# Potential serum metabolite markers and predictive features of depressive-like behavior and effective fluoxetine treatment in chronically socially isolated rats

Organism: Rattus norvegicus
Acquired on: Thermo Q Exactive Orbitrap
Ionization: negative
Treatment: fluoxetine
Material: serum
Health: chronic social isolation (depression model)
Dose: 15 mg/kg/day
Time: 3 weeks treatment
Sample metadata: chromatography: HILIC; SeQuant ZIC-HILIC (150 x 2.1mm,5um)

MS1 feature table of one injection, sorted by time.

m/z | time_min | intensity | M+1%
98.908 | 15.71 | 3.8e4 | -
180.900 | 15.71 | 3.6e4 | -
204.945 | 15.71 | 3.4e4 | -
362.875 | 15.71 | 3.3e4 | -
145.943 | 15.71 | 2.9e4 | -
197.890 | 15.71 | 2.7e4 | -
138.861 | 15.71 | 2.6e4 | -
207.919 | 15.71 | 2.0e4 | -
229.937 | 15.71 | 1.8e4 | -
240.911 | 15.71 | 1.7e4 | -
136.911 | 15.71 | 1.5e4 | -
182.897 | 15.71 | 1.5e4 | -
191.929 | 15.71 | 1.4e4 | -
334.880 | 15.71 | 1.4e4 | -
147.940 | 15.71 | 1.3e4 | -
199.887 | 15.71 | 8.3e3 | -
130.876 | 15.71 | 8.1e3 | -
89.028 | 15.77 | 2.1e5 | -
172.110 | 15.77 | 1.6e5 | -
186.126 | 15.77 | 1.5e5 | -
145.099 | 15.77 | 6.1e4 | -
89.020 | 15.77 | 4.3e4 | -
128.879 | 15.77 | 3.8e4 | -
214.898 | 15.77 | 2.9e4 | -
180.918 | 15.77 | 2.6e4 | -
234.955 | 15.77 | 1.1e4 | -
187.862 | 15.82 | 5.5e5 | -
126.937 | 15.82 | 4.3e5 | -
164.837 | 15.82 | 4.1e5 | -
132.869 | 15.82 | 3.3e5 | -
189.859 | 15.82 | 3.2e5 | -
159.880 | 15.82 | 1.7e5 | -
98.957 | 15.82 | 1.3e5 | -
141.869 | 15.82 | 1.2e5 | -
161.877 | 15.82 | 9.0e4 | -
158.848 | 15.82 | 8.8e4 | -
73.971 | 15.82 | 8.5e4 | -
216.910 | 15.82 | 8.3e4 | -
201.125 | 15.82 | 8.2e4 | -
143.866 | 15.82 | 7.4e4 | -
164.948 | 15.82 | 6.3e4 | -
214.881 | 15.82 | 5.8e4 | -
183.849 | 15.82 | 5.3e4 | -
191.856 | 15.82 | 5.0e4 | -
170.834 | 15.82 | 3.9e4 | -
166.834 | 15.82 | 3.6e4 | -
186.930 | 15.82 | 3.4e4 | -
196.886 | 15.82 | 3.0e4 | -
122.896 | 15.82 | 2.8e4 | -
168.837 | 15.82 | 2.4e4 | -
254.917 | 15.82 | 2.4e4 | -
152.896 | 15.82 | 2.4e4 | -
97.960 | 15.82 | 2.2e4 | -
80.975 | 15.82 | 2.0e4 | -
98.965 | 15.82 | 1.9e4 | -
208.974 | 15.82 | 1.9e4 | -
216.895 | 15.82 | 1.7e4 | -
172.831 | 15.82 | 1.6e4 | -
175.026 | 15.82 | 1.5e4 | -
232.923 | 15.82 | 1.5e4 | -
125.874 | 15.82 | 1.5e4 | -
77.016 | 15.82 | 1.3e4 | -
122.900 | 15.82 | 1.1e4 | -
241.916 | 15.82 | 1.0e4 | -
136.941 | 15.82 | 9.6e3 | -
264.872 | 15.82 | 9.5e3 | -
123.029 | 15.82 | 7.7e3 | -
86.000 | 15.88 | 1.7e5 | -
203.104 | 15.88 | 5.3e4 | -
162.895 | 15.88 | 3.4e4 | -
185.866 | 15.88 | 2.7e4 | -
185.846 | 15.88 | 2.3e4 | -
112.939 | 15.88 | 1.8e4 | -
181.939 | 15.88 | 1.5e4 | -
154.920 | 15.88 | 1.3e4 | -
163.041 | 15.88 | 7.3e3 | -
187.121 | 15.93 | 2.2e5 | -
274.141 | 15.93 | 1.3e5 | -
255.108 | 15.93 | 9.1e3 | -
63.993 | 15.93 | 9.1e3 | -
117.930 | 15.99 | 2.0e4 | -
140.011 | 15.99 | 8.3e3 | -
89.022 | 16.04 | 2.5e5 | -
137.037 | 16.10 | 1.4e5 | 17
89.016 | 16.10 | 4.2e4 | -
252.030 | 16.10 | 1.9e4 | -
96.961 | 16.15 | 5.2e5 | -
331.114 | 16.15 | 5.0e5 | 15
155.060 | 16.15 | 4.9e5 | 9
222.050 | 16.15 | 4.0e5 | 7
318.143 | 16.15 | 3.9e5 | -
162.071 | 16.15 | 3.7e5 | -
217.058 | 16.15 | 2.2e5 | 6
133.015 | 16.15 | 2.1e5 | 5
135.031 | 16.15 | 2.1e5 | -
340.125 | 16.15 | 1.9e5 | -
253.987 | 16.15 | 1.8e5 | -
162.077 | 16.15 | 1.6e5 | -
118.082 | 16.15 | 1.5e5 | -
118.042 | 16.15 | 1.5e5 | -
147.031 | 16.15 | 1.5e5 | -
136.053 | 16.15 | 1.3e5 | -
93.047 | 16.15 | 1.1e5 | -
274.011 | 16.15 | 7.3e4 | -
231.061 | 16.15 | 6.6e4 | -
363.051 | 16.15 | 6.5e4 | -
190.040 | 16.15 | 5.9e4 | -
282.005 | 16.15 | 5.8e4 | -
294.990 | 16.15 | 5.7e4 | -
108.058 | 16.15 | 5.6e4 | -
268.055 | 16.15 | 5.3e4 | -
399.101 | 16.15 | 4.9e4 | -
100.058 | 16.15 | 4.8e4 | -
284.002 | 16.15 | 4.0e4 | -
262.998 | 16.15 | 3.9e4 | -
129.021 | 16.15 | 3.8e4 | -
109.042 | 16.15 | 3.7e4 | -
165.079 | 16.15 | 3.5e4 | -
517.176 | 16.15 | 3.1e4 | -
209.998 | 16.15 | 3.1e4 | -
315.967 | 16.15 | 2.5e4 | -
244.094 | 16.15 | 2.5e4 | -
176.057 | 16.15 | 2.4e4 | -
143.072 | 16.15 | 2.3e4 | -
372.062 | 16.15 | 2.0e4 | -
408.112 | 16.15 | 1.9e4 | -
214.019 | 16.15 | 1.9e4 | -
192.037 | 16.15 | 1.8e4 | -
77.016 | 16.15 | 1.7e4 | -
389.073 | 16.15 | 1.5e4 | -
451.063 | 16.15 | 1.4e4 | -
399.028 | 16.15 | 1.4e4 | -
126.940 | 16.15 | 1.1e4 | -
146.037 | 16.15 | 9.8e3 | -
80.917 | 16.15 | 9.7e3 | -
298.013 | 16.15 | 7.7e3 | -
212.021 | 16.21 | 5.0e4 | -
89.002 | 16.21 | 3.9e4 | -
226.070 | 16.21 | 3.7e4 | -
115.005 | 16.21 | 2.4e4 | -
255.988 | 16.21 | 2.4e4 | -
216.136 | 16.21 | 2.2e4 | -
317.964 | 16.21 | 2.1e4 | -
248.051 | 16.21 | 2.0e4 | -
379.050 | 16.21 | 1.8e4 | -
176.045 | 16.21 | 1.8e4 | -
284.020 | 16.21 | 1.1e4 | -
169.087 | 16.21 | 1.1e4 | -
157.088 | 16.21 | 1.0e4 | -
299.992 | 16.21 | 1.0e4 | -
129.040 | 16.21 | 8.4e3 | -
165.020 | 16.21 | 8.3e3 | -
158.047 | 16.21 | 7.6e3 | -
139.052 | 16.21 | 7.5e3 | -
126.937 | 16.26 | 4.7e5 | -
89.022 | 16.26 | 2.8e5 | -
239.040 | 16.26 | 9.7e4 | -
290.037 | 16.26 | 2.6e4 | -
321.974 | 16.26 | 1.3e4 | -
61.988 | 16.32 | 5.0e5 | -
75.009 | 16.32 | 4.4e5 | -
129.057 | 16.32 | 3.3e5 | 8
101.025 | 16.32 | 3.1e5 | -
146.967 | 16.32 | 2.0e5 | -
118.905 | 16.32 | 1.9e5 | -
235.926 | 16.32 | 8.6e4 | -
266.076 | 16.32 | 4.4e4 | -
232.932 | 16.32 | 2.9e4 | -
352.853 | 16.32 | 2.4e4 | -
243.958 | 16.32 | 2.1e4 | -
275.087 | 16.32 | 7.6e3 | -
174.003 | 16.37 | 2.2e5 | -
134.866 | 16.37 | 1.2e5 | -
89.047 | 16.37 | 6.9e4 | -
66.010 | 16.37 | 5.6e4 | -
89.034 | 16.37 | 4.2e4 | -
243.968 | 16.37 | 3.2e4 | -
540.330 | 16.37 | 1.0e4 | -
78.919 | 16.37 | 9.8e3 | -
91.007 | 16.43 | 1.2e4 | -
201.039 | 16.48 | 2.7e5 | 6
173.111 | 16.48 | 1.6e5 | -
132.081 | 16.48 | 8.4e4 | -
269.088 | 16.48 | 8.4e4 | -
285.118 | 16.48 | 5.2e4 | -
173.118 | 16.48 | 4.5e4 | -
173.081 | 16.48 | 3.0e4 | -
383.193 | 16.48 | 2.5e4 | -
194.083 | 16.48 | 1.6e4 | -
204.049 | 16.48 | 1.5e4 | -
75.010 | 16.48 | 1.4e4 | -
185.119 | 16.48 | 1.4e4 | -
127.005 | 16.48 | 1.4e4 | -
172.099 | 16.48 | 1.2e4 | -
134.037 | 16.48 | 9.5e3 | -
141.057 | 16.48 | 9.1e3 | -
140.011 | 16.48 | 8.9e3 | -
182.989 | 16.48 | 8.0e3 | -
138.095 | 16.54 | 4.8e5 | -
567.333 | 16.54 | 4.7e5 | -
